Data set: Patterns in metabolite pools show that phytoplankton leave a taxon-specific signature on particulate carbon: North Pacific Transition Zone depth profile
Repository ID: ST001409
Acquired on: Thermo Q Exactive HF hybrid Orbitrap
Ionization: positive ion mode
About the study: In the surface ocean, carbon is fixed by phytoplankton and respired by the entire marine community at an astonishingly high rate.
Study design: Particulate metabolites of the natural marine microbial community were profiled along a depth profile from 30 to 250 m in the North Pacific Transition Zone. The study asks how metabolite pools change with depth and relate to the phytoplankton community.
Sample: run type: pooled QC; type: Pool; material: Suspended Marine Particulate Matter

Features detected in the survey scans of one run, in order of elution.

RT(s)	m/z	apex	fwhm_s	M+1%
399	329.622	4.6e4	12	-
399	138.043	5.7e4	29	-
399	250.080	5.3e4	12	-
399	414.260	4.2e4	8	-
400	76.040	4.5e4	6	-
400	131.162	3.9e4	15	-
401	439.186	2.1e5	18	-
401	384.109	8.1e4	22	-
402	445.666	6.1e4	11	-
402	472.894	5.2e4	27	-
402	385.898	3.5e4	8	-
402	193.002	3.3e4	9	-
403	539.712	9.6e4	30	-
403	159.028	7.6e4	26	-
403	551.708	6.7e4	5	-
403	261.160	5.5e4	118	-
403	299.160	3.8e4	35	-
403	441.192	3.4e4	6	-
404	416.987	9.3e4	38	-
404	143.067	4.8e4	5	-
404	130.134	3.7e4	5	-
405	301.139	2.1e5	22	-
405	301.999	1.6e5	5	-
405	517.937	1.3e5	24	-
405	519.936	1.2e5	25	-
405	168.150	9.8e4	27	-
405	656.753	5.5e4	25	-
405	330.264	4.5e4	8	-
405	76.060	4.3e4	11	-
406	60.077	6.4e4	21	-
406	540.213	6.2e4	29	-
406	867.340	5.7e4	48	-
406	116.071	4.1e4	4	-
407	250.051	2.1e5	33	-
407	715.025	1.0e5	21	-
407	413.161	8.8e4	23	-
407	227.492	7.3e4	21	-
407	211.300	4.5e4	9	-
407	580.988	1.8e5	17	-
407	550.709	1.4e5	24	-
407	153.151	7.4e4	15	-
407	215.103	3.9e4	8	-
407	213.143	3.8e4	15	-
407	466.048	3.4e4	11	-
408	60.045	1.6e5	31	-
408	434.669	8.5e4	19	-
408	399.145	6.5e4	15	-
408	421.200	5.7e4	133	-
409	245.116	9.8e4	15	-
409	425.178	9.4e4	106	-
409	270.148	5.7e4	13	-
409	305.995	5.3e4	11	-
409	277.088	5.3e4	8	-
410	578.990	2.3e5	16	-
410	328.624	1.6e5	30	-
410	329.009	1.3e5	18	-
410	551.979	1.2e5	18	-
410	296.966	1.2e5	22	-
410	220.174	7.8e4	12	-
410	413.410	6.6e4	22	-
410	224.114	6.1e4	26	-
410	170.092	3.9e4	12	-
411	294.968	1.1e5	23	-
411	76.028	1.1e5	19	-
411	331.008	1.1e5	16	-
411	356.020	1.0e5	19	-
411	267.088	1.0e5	15	-
411	358.018	9.4e4	14	-
411	339.621	8.5e4	21	-
411	435.167	7.5e4	24	-
411	151.625	7.3e4	13	-
411	150.665	7.2e4	15	-
411	76.051	5.8e4	12	-
411	287.163	5.5e4	14	-
411	274.057	4.8e4	50	-
411	313.996	4.6e4	15	-
412	208.033	2.3e5	20	-
412	431.003	2.2e5	28	-
412	215.064	2.2e5	15	-
412	713.027	2.1e5	19	-
412	117.102	1.8e5	20	-
412	551.210	8.9e4	14	81
412	76.014	7.7e4	22	-
412	445.667	7.7e4	8	-
412	271.953	7.5e4	24	-
412	358.887	7.3e4	22	-
412	461.139	6.6e4	16	-
412	261.160	4.4e4	6	-
413	303.997	1.9e5	16	-
413	127.073	1.8e5	14	-
413	242.075	1.3e5	15	-
413	236.073	8.2e4	49	-
413	658.250	6.7e4	23	-
413	374.114	6.4e4	17	-
413	151.242	5.8e4	11	-
414	434.168	1.7e5	31	-
414	76.041	1.3e5	9	-
414	356.889	6.8e4	22	-
414	84.057	6.5e4	29	-
414	427.177	6.1e4	19	-
